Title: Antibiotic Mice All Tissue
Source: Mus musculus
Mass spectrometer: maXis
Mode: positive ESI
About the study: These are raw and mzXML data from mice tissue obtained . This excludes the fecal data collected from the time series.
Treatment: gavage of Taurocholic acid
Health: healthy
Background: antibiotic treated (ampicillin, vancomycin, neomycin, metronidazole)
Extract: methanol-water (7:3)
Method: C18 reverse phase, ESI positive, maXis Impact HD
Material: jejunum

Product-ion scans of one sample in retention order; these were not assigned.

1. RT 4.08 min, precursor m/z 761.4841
490.2882  5
488.2954  6
481.2916  7
480.2842  26
462.2734  13
337.2605  6
247.1861  13
246.1852  100
229.1578  6
126.0246  8

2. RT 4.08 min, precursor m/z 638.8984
481.2914  12
480.2876  38
463.2790  5
462.2722  11
337.2593  11
247.1886  21
246.1833  100
208.0667  4
126.0250  7
123.0567  7

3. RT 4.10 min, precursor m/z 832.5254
481.2917  5
480.2884  11
462.2770  4
318.2269  17
317.2249  100
147.1152  3

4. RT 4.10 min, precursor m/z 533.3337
480.2825  33
462.2822  48
460.2627  31
353.2520  23
337.2549  48
335.2438  28
208.0668  40
161.1361  32
159.1186  24
126.0252  100

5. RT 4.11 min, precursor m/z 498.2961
355.2691  20
337.2599  36
319.2452  19
199.1499  16
197.1348  21
175.1163  16
173.1336  16
159.1204  36
145.1045  17
126.0244  100

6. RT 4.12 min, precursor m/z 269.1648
156.0834  10
129.1028  7
120.0918  9
111.0863  7
110.0734  100
105.0714  7
103.0554  12
95.0636  6
93.0474  12
83.0603  11

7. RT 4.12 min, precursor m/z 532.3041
478.2720  67
460.2578  100
353.2535  28
335.2411  97
317.2288  40
253.1662  31
227.1476  34
208.0658  74
199.1535  26
126.0253  97

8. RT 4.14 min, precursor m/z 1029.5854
514.2915  14
498.2872  18
497.2821  29
496.2796  100
481.2862  9
480.2833  35
479.2698  5
478.2683  15
463.2743  4
462.2739  18

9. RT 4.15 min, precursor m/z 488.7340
460.2506  14
458.2386  19
343.2101  27
276.1359  38
255.1519  22
191.1185  13
177.1053  17
175.1199  16
126.0233  21
120.0834  100

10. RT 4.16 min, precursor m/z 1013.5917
516.3044  31
514.2879  22
498.2919  77
497.2808  28
496.2778  100
480.2822  80
478.2665  43
464.2864  77
463.2757  25
462.2723  84

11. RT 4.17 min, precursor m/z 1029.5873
517.3086  16
516.3044  52
499.2986  28
498.2943  100
496.2771  34
481.2849  25
480.2830  91
478.2678  16
463.2751  28
462.2734  94

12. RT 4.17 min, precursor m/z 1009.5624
516.3046  21
514.2883  19
499.2995  21
498.2968  68
496.2830  78
480.2882  69
478.2681  37
464.2905  92
463.2772  19
462.2741  100

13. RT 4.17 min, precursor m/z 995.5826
498.2925  21
496.2791  18
483.3002  8
482.3003  16
480.2806  22
478.2673  9
465.2905  16
464.2891  100
463.2800  9
462.2732  24

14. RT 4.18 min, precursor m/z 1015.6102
516.3052  21
499.2982  13
498.2950  52
482.2877  7
481.2881  18
480.2837  67
464.2817  10
463.2767  30
462.2738  100
337.2554  9

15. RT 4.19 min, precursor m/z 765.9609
517.3140  12
516.3038  37
499.3002  22
498.2963  54
481.2858  19
480.2822  66
464.2812  18
463.2805  27
462.2701  100
337.2572  19

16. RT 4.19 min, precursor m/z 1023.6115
1016.6238  20
1015.6315  29
517.3116  22
516.3100  89
504.2659  20
499.3008  40
498.3006  100
481.2952  18
480.2849  51
462.2780  36

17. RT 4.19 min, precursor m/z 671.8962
516.3046  12
498.2885  19
480.2878  26
464.2704  23
463.2762  26
462.2762  100
337.2533  20
316.2276  11
313.1953  15
312.1812  92

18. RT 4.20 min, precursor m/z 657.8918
498.2969  16
480.2812  24
464.2772  18
463.2738  32
462.2782  100
337.2642  25
288.2074  41
284.1729  50
276.2178  24
275.2136  50

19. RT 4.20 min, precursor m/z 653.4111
498.2955  5
481.2907  5
480.2860  19
464.2748  4
463.2778  22
462.2750  66
337.2580  13
276.2154  13
275.2112  100

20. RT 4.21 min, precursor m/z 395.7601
338.2611  11
337.2564  19
276.2141  23
275.2131  100
258.1863  19
257.2010  14
227.1475  14
213.1653  9
147.1140  17
84.0836  14

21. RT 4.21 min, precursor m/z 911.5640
791.5248  38
790.5110  75
653.4139  22
516.3115  57
500.3042  22
498.2913  78
481.2902  32
480.2806  92
463.2770  33
462.2699  100

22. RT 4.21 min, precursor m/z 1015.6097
516.3095  38
499.2979  20
498.3427  14
498.2933  67
488.2965  12
481.2853  19
480.2867  75
463.2752  36
462.2744  100
337.2570  17

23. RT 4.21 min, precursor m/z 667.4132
498.2970  6
481.2863  8
480.2863  21
464.2755  7
463.2781  17
462.2728  63
337.2597  13
304.2207  14
303.2168  100
302.2130  10

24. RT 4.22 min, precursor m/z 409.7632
337.2587  20
319.2466  7
304.2221  11
303.2183  100
286.1879  9
227.1451  10
208.0663  9
199.1477  6
175.1212  28
126.0249  10

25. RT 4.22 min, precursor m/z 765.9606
516.3013  24
503.3210  41
501.3105  13
499.2997  22
498.2968  49
481.2842  21
480.2830  82
463.2774  42
462.2751  100
337.2581  20

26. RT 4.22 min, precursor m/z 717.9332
498.2970  16
481.2832  19
480.2863  42
463.2747  47
462.2722  100
412.2401  13
404.2563  48
401.2967  15
398.2243  13
337.2542  18

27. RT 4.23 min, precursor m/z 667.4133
498.2903  5
481.2786  6
480.2865  16
464.2743  5
463.2771  15
462.2725  61
337.2584  13
304.2199  15
303.2169  100
302.2079  7

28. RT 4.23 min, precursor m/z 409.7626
338.2637  13
337.2588  18
304.2191  17
303.2172  100
227.1434  7
209.1371  12
208.0645  7
197.1373  8
175.1218  25
126.0234  8

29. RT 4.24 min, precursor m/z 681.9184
498.3001  31
480.2796  38
463.2714  40
462.2774  100
338.2611  12
337.2530  21
332.2298  25
331.2252  53
166.1162  11
129.1069  11

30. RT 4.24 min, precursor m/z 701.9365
498.2932  22
480.2847  23
463.2760  28
462.2780  100
375.2840  12
374.2803  29
374.2611  22
373.2849  17
372.2631  50
337.2548  22

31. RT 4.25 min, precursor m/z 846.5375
662.4724  40
661.4644  100
516.3064  36
499.2994  22
498.2935  73
481.2907  14
480.2827  72
463.2752  20
462.2733  74
146.1678  53

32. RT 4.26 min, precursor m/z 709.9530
498.2979  28
481.2823  16
480.2770  21
463.2793  45
462.2761  100
393.2493  15
389.3000  16
388.2965  54
387.2979  39
337.2547  13

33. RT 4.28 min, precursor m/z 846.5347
663.4784  13
661.4559  22
516.3081  24
498.2960  34
481.2889  16
480.2831  74
464.2718  20
463.2723  24
462.2756  100
146.1669  17

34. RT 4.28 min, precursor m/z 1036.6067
1034.6053  35
1033.6064  84
1032.6066  100
1031.6016  29
517.3064  44
516.3044  64
499.2958  53
498.2922  69
480.2820  42
462.2729  30

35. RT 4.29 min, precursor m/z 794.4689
516.3043  8
481.2992  8
480.2805  23
464.2677  10
463.2737  30
462.2755  100
337.2575  30
279.1734  39
237.1274  10
164.0723  7

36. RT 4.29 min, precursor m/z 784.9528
538.2835  45
517.2827  16
516.3011  15
499.2961  33
498.2945  40
481.2881  16
480.2783  55
464.2794  17
463.2747  51
462.2714  100

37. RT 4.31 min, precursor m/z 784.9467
538.2854  69
516.3074  19
499.3063  21
498.2928  55
481.2795  20
480.2833  53
464.2740  16
463.2690  42
462.2720  100
337.2539  18

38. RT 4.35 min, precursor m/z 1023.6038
1015.6085  24
1014.5813  21
1013.5854  37
518.3040  18
517.3015  24
516.3001  80
499.2890  36
498.2890  100
480.2835  63
462.2695  46

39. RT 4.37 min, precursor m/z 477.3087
462.2720  100
337.2533  63
319.2449  28
227.1781  33
227.1461  35
213.1645  15
209.1338  19
208.0637  19
199.1805  47
126.0229  19

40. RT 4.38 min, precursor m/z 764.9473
517.3096  9
516.3006  30
500.2836  12
499.2926  19
498.2937  64
481.2811  27
480.2826  74
464.2771  17
463.2776  27
462.2707  100

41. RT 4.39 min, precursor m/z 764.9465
516.3019  26
500.2863  7
499.2939  14
498.2952  51
481.2854  26
480.2837  63
464.2762  13
463.2712  29
462.2671  100
337.2510  7

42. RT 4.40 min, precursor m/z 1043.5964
1033.5951  39
1032.5963  78
1031.6023  100
538.2827  28
533.3179  32
517.3049  29
516.3015  79
498.2981  76
480.2801  44
462.2682  41

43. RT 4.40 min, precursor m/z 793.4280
560.3524  9
516.3124  13
498.2925  52
482.2850  9
481.2801  32
480.2819  55
464.2648  10
463.2708  35
462.2688  100
337.2486  15

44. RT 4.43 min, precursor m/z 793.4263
516.3043  19
499.2899  18
498.2869  31
482.2753  12
481.2884  14
480.2805  52
463.2729  26
462.2735  100
337.2479  11
279.1764  13

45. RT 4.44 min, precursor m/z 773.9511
517.3051  9
516.3020  29
499.2934  18
498.2907  59
481.2830  20
480.2797  68
464.2711  9
463.2724  29
462.2691  100
337.2549  10

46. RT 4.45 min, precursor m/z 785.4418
539.2883  38
538.2828  100
516.3017  40
499.2945  26
498.2928  46
481.2829  13
480.2840  64
463.2761  33
462.2710  87
337.2563  16

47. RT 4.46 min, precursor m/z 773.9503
517.3074  9
516.3030  33
499.2958  18
498.2927  60
481.2856  19
480.2820  70
464.2731  9
463.2741  30
462.2708  100
337.2553  10

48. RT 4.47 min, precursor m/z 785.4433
539.2874  29
538.2867  93
516.3026  39
499.2927  16
498.2911  45
481.2856  14
480.2773  55
463.2749  31
462.2704  100
337.2538  15

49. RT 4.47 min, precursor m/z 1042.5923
1033.5919  22
1032.6060  47
1031.5988  100
538.2858  16
533.3307  21
516.3019  58
498.2859  49
481.2797  19
480.2870  26
462.2666  35

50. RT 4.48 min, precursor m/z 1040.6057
1033.5958  32
1032.5988  52
1031.5967  100
538.2843  25
533.3265  22
516.3008  59
499.2894  17
498.2905  52
480.2805  37
462.2673  32

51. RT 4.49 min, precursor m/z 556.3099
554.2493  100
462.2564  12
344.1267  14
337.2582  14
229.1528  15
227.1037  15
215.1385  22
213.1575  11
211.1543  12
185.1657  21

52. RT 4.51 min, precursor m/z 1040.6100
1033.6154  25
1032.5980  60
1031.5972  100
538.2885  17
533.3298  23
517.3051  19
516.3019  53
498.2899  57
480.2739  31
462.2653  30

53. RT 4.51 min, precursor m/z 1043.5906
1033.6056  27
1032.5927  62
1031.5911  100
538.2789  23
533.3261  26
516.2974  43
499.2910  23
498.2898  52
480.2738  31
462.2677  30

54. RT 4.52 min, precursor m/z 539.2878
521.2653  12
520.2759  12
502.2599  22
485.2559  12
484.2495  31
414.2690  11
413.2668  28
395.2526  17
337.2493  12
148.0039  100

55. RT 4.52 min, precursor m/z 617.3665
558.0361  51
540.0169  100
477.9955  67
475.9922  42
393.9800  32
337.2507  31
233.1641  34
229.1568  58
227.1409  44
224.1399  47

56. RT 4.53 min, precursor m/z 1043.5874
1033.5980  32
1032.5975  59
1031.5894  100
538.2773  20
517.3026  27
516.3008  75
499.2880  17
498.2854  43
480.2828  38
462.2745  31

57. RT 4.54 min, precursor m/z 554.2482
554.2484  100
537.2302  9
536.2469  13
462.2721  11
229.1528  10
213.0903  7
159.0895  11
143.1177  7
129.1051  8
110.0720  8

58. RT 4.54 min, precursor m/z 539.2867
520.2616  16
503.2606  11
502.2568  13
485.2460  12
484.2502  29
413.2651  33
396.2610  11
395.2562  23
337.2565  17
148.0046  100

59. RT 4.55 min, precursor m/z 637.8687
463.2729  19
462.2697  24
425.3169  21
327.2497  10
326.2450  46
227.1741  100
200.1833  13
199.1802  53
199.1412  15
171.1510  11

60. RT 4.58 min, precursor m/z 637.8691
462.2731  14
425.3108  20
327.2466  11
326.2436  42
228.1796  23
227.1765  100
199.1812  66
199.1443  17
171.1475  11
86.0978  10

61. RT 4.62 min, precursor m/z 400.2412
272.1708  20
255.1457  26
185.0915  37
173.1287  22
171.1155  25
157.0980  22
143.1179  64
120.0807  100
103.0556  15
86.0964  16

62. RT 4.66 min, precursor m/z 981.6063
516.2939  16
499.2866  20
498.2875  41
481.2773  38
480.2756  93
464.2726  24
463.2561  18
462.2654  100
431.2956  12
430.2918  18

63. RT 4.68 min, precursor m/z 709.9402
480.2766  17
462.2669  17
357.2481  16
327.2020  34
300.2130  14
299.2088  25
244.1645  31
214.1174  100
212.1017  13
86.0991  13

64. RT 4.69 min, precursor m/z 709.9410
480.2784  19
462.2605  10
327.2038  43
299.2079  19
244.1655  27
229.1503  13
215.1404  13
215.1203  15
214.1179  100
186.1214  11

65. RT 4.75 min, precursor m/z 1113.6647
558.3369  6
557.3281  10
556.3276  30
538.3185  7
523.3174  6
522.3173  20
521.3102  32
520.3077  100
503.3082  4
502.2975  14

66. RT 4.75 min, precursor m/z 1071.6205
557.3326  12
556.3280  27
538.3156  9
522.3210  24
521.3127  26
520.3075  100
516.2978  9
502.2968  19
498.2891  11
462.2623  11

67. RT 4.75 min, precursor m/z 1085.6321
557.3333  13
556.3273  31
530.3105  24
522.3233  22
521.3126  33
520.3075  100
512.3026  22
494.2957  22
477.2834  13
476.2785  24

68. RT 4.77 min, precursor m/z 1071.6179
557.3367  9
556.3301  24
538.3212  6
522.3143  12
521.3111  32
520.3093  100
516.2979  8
502.2972  13
480.2775  7
462.2648  7

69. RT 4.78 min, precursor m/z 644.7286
516.2849  33
385.2413  54
371.1942  37
357.2476  58
342.2388  53
254.1487  45
244.1644  100
243.1361  50
212.1007  67
201.1227  51

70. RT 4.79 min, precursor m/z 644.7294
516.2831  46
431.3177  51
413.3054  62
385.2430  79
342.2366  46
254.1499  54
244.1631  88
243.1320  100
212.1015  87
201.1229  69

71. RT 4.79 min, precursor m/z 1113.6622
558.3400  13
557.3309  12
556.3345  42
538.3232  11
523.3314  18
522.3223  61
521.3140  35
520.3096  100
504.3173  11
502.2992  13

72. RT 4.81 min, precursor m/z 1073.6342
556.3300  16
523.3278  35
522.3225  100
521.3093  18
520.3082  43
514.2756  18
504.3101  18
498.2884  17
480.2767  22
462.2668  28

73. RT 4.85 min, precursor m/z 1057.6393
540.3301  18
538.3123  24
523.3282  32
522.3210  100
521.3082  14
520.3083  60
504.3116  26
482.2969  21
465.2840  17
464.2791  55

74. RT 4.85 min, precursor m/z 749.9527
500.3038  5
483.2950  11
482.2920  31
466.2812  8
465.2848  30
464.2810  100
462.2670  3

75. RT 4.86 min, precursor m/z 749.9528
500.3028  5
483.2960  10
482.2929  32
466.2832  8
465.2850  31
464.2807  100

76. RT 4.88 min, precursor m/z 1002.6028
1000.6029  3
999.5987  5
501.3061  3
500.3028  10
484.2939  3
483.2957  12
482.2917  38
466.2826  9
465.2850  32
464.2816  100

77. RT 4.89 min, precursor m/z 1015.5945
522.2854  15
516.3000  17
500.2966  18
498.2851  23
483.2968  17
482.2932  40
480.2806  25
465.2856  30
464.2809  100
462.2652  28

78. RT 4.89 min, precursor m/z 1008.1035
1000.5970  34
999.5854  51
522.2830  47
516.3011  26
500.2990  71
498.2847  24
483.2965  39
482.2882  89
465.2802  24
464.2784  100

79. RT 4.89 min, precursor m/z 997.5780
982.5893  4
981.5922  6
501.3067  14
500.3037  49
484.2947  6
483.2957  24
482.2922  100
466.2804  6
465.2847  28
464.2816  96

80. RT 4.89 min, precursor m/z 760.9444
523.2913  9
522.2845  38
498.2844  8
483.2923  13
482.2923  32
480.2773  14
465.2855  26
464.2812  100
463.2681  10
462.2635  13

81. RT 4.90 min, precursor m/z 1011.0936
1000.6046  28
999.6028  36
522.2851  43
516.3007  39
500.3020  50
498.2812  33
482.2937  100
480.2749  30
465.2857  31
464.2803  86

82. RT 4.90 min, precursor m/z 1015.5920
516.2955  12
500.2997  11
498.2866  23
483.2942  12
482.2897  38
480.2753  30
466.2820  12
465.2848  31
464.2812  100
462.2654  35

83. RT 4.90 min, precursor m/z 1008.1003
1000.6057  30
999.6017  58
522.2855  31
516.2964  20
500.3032  52
498.2823  27
483.2940  33
482.2917  100
465.2852  41
464.2830  98

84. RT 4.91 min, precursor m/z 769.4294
523.2842  11
522.2861  35
517.3467  8
500.3082  8
498.2920  7
482.2989  34
466.2902  12
465.2877  33
464.2811  100
462.2762  9

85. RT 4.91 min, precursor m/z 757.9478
522.2860  19
516.2949  9
500.3011  7
498.2868  16
483.2980  11
482.2931  34
480.2784  11
465.2891  17
464.2836  100
462.2692  17

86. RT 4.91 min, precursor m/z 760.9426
523.2880  8
522.2853  35
504.2748  10
500.3022  13
483.2970  10
482.2915  35
480.2799  13
465.2878  26
464.2819  100
462.2675  12

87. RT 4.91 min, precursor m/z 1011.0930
1000.6054  21
999.6018  43
522.2820  27
516.2954  30
500.3040  55
498.2897  27
483.2947  28
482.2922  100
480.2784  21
464.2824  80

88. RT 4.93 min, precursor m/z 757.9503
522.2849  19
500.3009  7
498.2868  12
483.2947  7
482.2909  38
480.2740  20
466.2905  7
465.2837  28
464.2809  100
462.2661  24

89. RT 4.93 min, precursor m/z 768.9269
538.2746  6
522.2878  21
500.3152  8
483.3032  7
482.2914  33
480.2758  12
466.2828  16
465.2869  25
464.2845  100
462.2705  7

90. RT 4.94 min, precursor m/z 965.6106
467.3159  17
466.3132  91
464.2787  28
449.3086  17
448.3029  56
431.2981  34
430.2926  100
413.2853  31
412.2834  86
337.2477  12

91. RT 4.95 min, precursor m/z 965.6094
482.2896  9
467.3145  25
466.3127  89
464.2815  26
449.3069  16
448.3028  53
431.2958  26
430.2922  100
413.2892  16
412.2831  79

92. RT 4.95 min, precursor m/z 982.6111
966.6366  13
965.6082  19
500.2992  29
482.2914  54
467.3228  31
466.3129  100
465.2814  18
464.2778  54
448.3029  23
430.2936  25

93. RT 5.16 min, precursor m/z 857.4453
517.2946  27
516.2854  94
440.2859  24
385.2417  45
333.1367  65
272.1554  25
263.1394  24
204.0955  100
187.0694  28
133.0611  24

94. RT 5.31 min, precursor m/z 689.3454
463.2635  28
462.2657  100
337.2502  48
319.2367  16
227.1397  8
208.0605  14
192.0646  19
175.1161  11
159.1129  8
110.0706  11

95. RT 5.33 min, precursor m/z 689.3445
463.2671  22
462.2653  100
337.2499  31
319.2392  22
227.1443  25
192.0668  37
174.0552  13
146.0580  20
129.0949  11
126.0228  12

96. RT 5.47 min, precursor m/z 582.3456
399.2657  13
367.3001  17
350.2894  8
349.2886  22
201.1634  9
197.1308  10
180.0309  36
162.0221  100
138.0222  14
130.0524  25

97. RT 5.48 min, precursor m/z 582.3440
201.1246  15
180.0325  18
162.0217  100
145.0672  9
138.0241  10
130.0482  21
120.0797  9
120.0120  14
110.0717  12
86.0945  9

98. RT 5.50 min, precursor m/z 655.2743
655.2772  100
381.1740  8
215.1430  11
187.1451  9
183.1150  13
165.0924  12
157.1293  8
136.0751  10
129.1057  9
110.0701  8

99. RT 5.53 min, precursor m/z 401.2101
280.1732  23
262.1792  14
246.1844  13
239.1478  10
223.1905  11
222.1835  100
158.0945  9
154.0344  8
116.0169  10
110.0741  10

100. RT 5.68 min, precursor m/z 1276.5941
1113.3990  5
763.3069  10
762.3007  33
761.2974  45
585.2766  14
476.1728  37
475.1653  100
475.0782  6
463.1645  8
299.1389  35

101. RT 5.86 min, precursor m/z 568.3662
369.3159  14
201.1650  15
167.0701  100
165.0887  37
163.0759  15
130.0495  26
129.0994  32
122.0235  24
120.0814  15
110.0692  32

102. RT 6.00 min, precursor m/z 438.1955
438.1963  100
366.0901  22
171.1161  22
161.1286  31
133.1046  25
131.0700  26
129.1035  33
113.0013  42
110.0713  27
106.0272  23

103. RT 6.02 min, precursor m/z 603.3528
327.1056  14
217.0848  15
205.1223  28
191.1059  31
151.0753  100
149.1302  11
135.1172  10
129.1010  15
110.0707  17
109.0979  9

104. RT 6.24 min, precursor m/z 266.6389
228.9665  15
216.9789  23
198.9686  27
190.9649  17
184.0739  100
172.9544  17
131.0022  17
124.9991  16
112.9909  15
104.1111  30

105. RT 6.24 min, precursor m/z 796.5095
518.3121  6
517.3087  19
516.3058  100
494.3254  4
458.2357  8
457.2330  39
457.1830  4
104.1074  22

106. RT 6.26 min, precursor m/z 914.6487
516.3052  4
496.3304  6
495.3287  29
494.3239  100
494.2307  4
478.2945  5
337.2775  7
299.2610  5
184.0732  20
104.1075  9

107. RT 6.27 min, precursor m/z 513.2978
480.2833  4
462.2654  13
458.2326  8
457.2313  100
337.2496  6
311.2532  7
146.9789  10
126.0228  4
104.1077  50
86.0959  5

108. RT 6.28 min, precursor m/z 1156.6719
494.3188  3
480.2989  4
479.2979  21
478.2932  88
339.2813  3
338.2773  28
337.2737  100

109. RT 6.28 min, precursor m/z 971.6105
496.3232  8
495.3257  30
494.3240  100
337.2726  4
184.0726  11
104.1063  6

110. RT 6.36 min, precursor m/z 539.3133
539.3083  4
537.2945  8
484.2524  5
483.2478  100
359.2581  12
337.2732  45
240.0979  7
184.0713  18
146.9813  68
86.0975  4

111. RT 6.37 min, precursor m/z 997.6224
544.3362  3
522.3525  4
521.3395  26
520.3366  100
482.3208  3
478.2906  10
185.0736  4
184.0730  85

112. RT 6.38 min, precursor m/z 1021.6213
546.3432  5
545.3439  23
544.3397  71
542.3205  8
521.3491  13
520.3372  47
502.2944  7
337.2737  6
185.0741  6
184.0730  100

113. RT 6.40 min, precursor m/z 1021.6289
521.3454  11
520.3381  19
492.2734  11
474.2693  12
473.2744  19
462.2749  11
339.2804  12
338.2739  45
337.2731  100
184.0747  47

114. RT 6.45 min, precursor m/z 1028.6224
522.3445  4
521.3419  27
520.3411  100
502.3365  3
184.0735  12
104.1094  8

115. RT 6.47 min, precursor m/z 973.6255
522.3459  5
521.3476  23
520.3394  100
502.3284  3
184.0737  15
104.1075  9

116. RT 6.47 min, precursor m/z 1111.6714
568.3443  34
544.3368  31
542.3155  36
520.3414  44
455.2866  22
454.2855  74
314.2797  23
313.2707  100
184.0720  15
104.1074  35

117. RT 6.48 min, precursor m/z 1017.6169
568.3334  10
542.3293  18
521.3425  29
520.3426  100
520.2900  9
498.2920  7
337.2754  18
313.2749  11
184.0730  12
104.1087  16

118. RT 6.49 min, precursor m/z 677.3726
677.3765  100
515.3237  9
389.3117  7
314.2791  8
313.2770  7
239.2338  12
217.1430  7
159.0905  7
155.0152  9
143.0756  8
